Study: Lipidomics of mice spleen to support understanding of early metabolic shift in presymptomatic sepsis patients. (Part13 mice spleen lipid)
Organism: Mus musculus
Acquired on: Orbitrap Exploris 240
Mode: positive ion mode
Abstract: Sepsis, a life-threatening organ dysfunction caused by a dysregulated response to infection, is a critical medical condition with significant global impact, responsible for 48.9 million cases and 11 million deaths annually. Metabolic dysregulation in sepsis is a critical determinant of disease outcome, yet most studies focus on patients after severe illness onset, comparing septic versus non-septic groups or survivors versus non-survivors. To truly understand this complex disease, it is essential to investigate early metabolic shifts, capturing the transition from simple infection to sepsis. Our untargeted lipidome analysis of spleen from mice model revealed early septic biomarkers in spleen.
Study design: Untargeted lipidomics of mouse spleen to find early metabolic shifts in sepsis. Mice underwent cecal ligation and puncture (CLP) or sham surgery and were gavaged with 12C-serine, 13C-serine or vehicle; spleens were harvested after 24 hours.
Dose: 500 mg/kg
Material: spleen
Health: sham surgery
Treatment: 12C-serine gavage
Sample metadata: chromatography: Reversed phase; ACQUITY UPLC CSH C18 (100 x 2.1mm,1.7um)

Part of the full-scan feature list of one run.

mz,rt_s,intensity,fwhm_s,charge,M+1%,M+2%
1224.528,836,1.1e6,3,-,-,-
1185.310,836,1.0e6,3,-,-,-
1310.196,836,9.7e5,4,1,91,-
1118.330,836,8.9e5,4,-,-,-
285.010,836,7.9e5,3,-,-,-
371.101,836,6.9e5,5,-,-,-
305.092,836,5.8e5,3,-,-,-
765.577,836,5.5e5,18,-,-,-
305.342,836,5.5e5,3,-,-,-
305.591,836,5.4e5,3,-,-,-
227.449,836,5.0e5,4,-,-,-
1136.340,836,4.5e5,9,-,-,-
394.353,836,3.7e5,5,-,-,-
756.634,836,3.5e5,10,-,-,-
1188.309,837,1.1e6,3,1,60,-
355.070,837,1.1e6,5,1,37,-
1162.284,837,9.4e5,5,1,90,70
268.978,837,8.7e5,5,-,-,-
827.700,837,8.5e5,5,1,62,-
1140.208,837,8.1e5,4,1,101,89
1367.258,837,6.8e5,5,1,130,95
1205.325,837,6.7e5,3,1,96,85
1234.358,837,5.3e5,4,-,-,-
558.421,837,4.4e5,6,-,-,-
720.534,837,3.7e5,8,-,-,-
445.120,837,3.6e5,6,-,-,-
239.149,837,3.4e5,10,-,-,-
299.062,837,8.6e5,6,-,-,-
823.667,837,6.6e5,5,-,-,-
685.204,837,4.2e5,6,-,-,-
424.364,837,3.7e5,6,-,-,-
639.660,837,3.4e5,22,-,-,-
1279.222,838,7.4e5,3,-,-,-
1287.270,838,4.8e5,13,-,-,-
849.580,838,4.0e5,3,-,-,-
1342.337,838,3.3e5,9,-,-,-
388.254,838,3.3e5,21,-,-,-
368.425,838,3.2e5,22,-,-,-
1296.236,839,2.1e6,4,-,-,-
1330.225,839,2.0e6,7,-,-,-
1069.367,839,1.9e6,3,1,68,55
1068.366,839,1.6e6,3,-,-,-
828.650,839,1.3e6,3,1,60,-
1082.373,839,1.2e6,3,1,80,60
936.306,839,1.0e6,3,1,86,-
833.605,839,9.3e5,3,1,47,-
982.296,839,8.1e5,3,1,85,76
1000.287,839,7.3e5,3,1,46,47
998.289,839,6.5e5,4,-,-,-
1073.307,839,4.8e5,5,-,-,-
1281.221,839,4.2e5,3,-,-,-
884.712,839,4.0e5,3,-,-,-
856.682,839,3.5e5,3,1,73,-
1067.349,839,3.1e5,3,-,-,-
564.644,839,1.6e6,4,1,49,-
1112.339,839,1.3e6,3,1,94,91
999.290,839,6.7e5,5,-,-,-
1446.256,839,6.7e5,11,1,52,-
1081.362,839,5.7e5,3,-,-,-
1264.206,839,4.4e5,3,1,115,-
1392.190,839,4.1e5,4,-,-,-
810.637,839,3.0e5,3,-,-,-
1323.323,840,8.4e5,13,1,111,-
1442.257,840,8.0e5,10,-,-,-
664.588,840,6.6e5,4,1,53,-
1326.320,840,5.2e5,8,1,63,35
808.623,840,5.0e5,3,1,41,-
752.563,840,2.4e5,5,-,-,-
685.516,840,2.2e5,3,-,-,-
628.551,840,2.2e5,6,-,-,-
1430.236,840,2.1e5,7,-,-,-
687.443,840,1.9e5,11,-,-,-
669.543,841,5.0e5,3,-,-,-
744.242,841,5.0e5,3,1,74,60
803.671,841,4.3e5,5,-,-,-
966.317,841,2.6e5,5,1,75,82
1415.223,841,2.2e5,7,-,-,-
297.082,841,2.0e5,12,-,-,-
685.436,841,1.3e6,33,-,-,-
776.653,841,8.7e5,5,1,44,-
1218.255,842,2.0e6,4,1,109,109
1140.734,842,1.3e6,3,1,79,35
1116.335,842,8.5e5,7,1,87,95
1080.237,842,7.0e5,5,1,107,72
1198.140,842,7.0e5,5,1,86,62
1095.217,842,6.3e5,5,1,101,103
1197.139,842,5.7e5,4,-,-,-
1067.645,842,5.7e5,3,1,68,30
1203.225,842,4.8e5,4,-,-,-
1202.225,842,2.8e5,3,-,-,-
1084.670,842,2.6e5,3,1,45,-
1039.250,842,2.5e5,4,-,-,-
949.199,842,2.5e5,3,1,76,-
668.620,842,2.4e5,7,-,-,-
760.463,842,2.2e5,11,-,-,-
759.227,842,2.1e5,11,-,-,-
593.598,843,9.6e5,5,1,35,-
1102.317,843,9.1e5,5,1,99,110
1079.236,843,5.2e5,3,-,-,-
1159.184,843,3.7e5,4,1,97,80
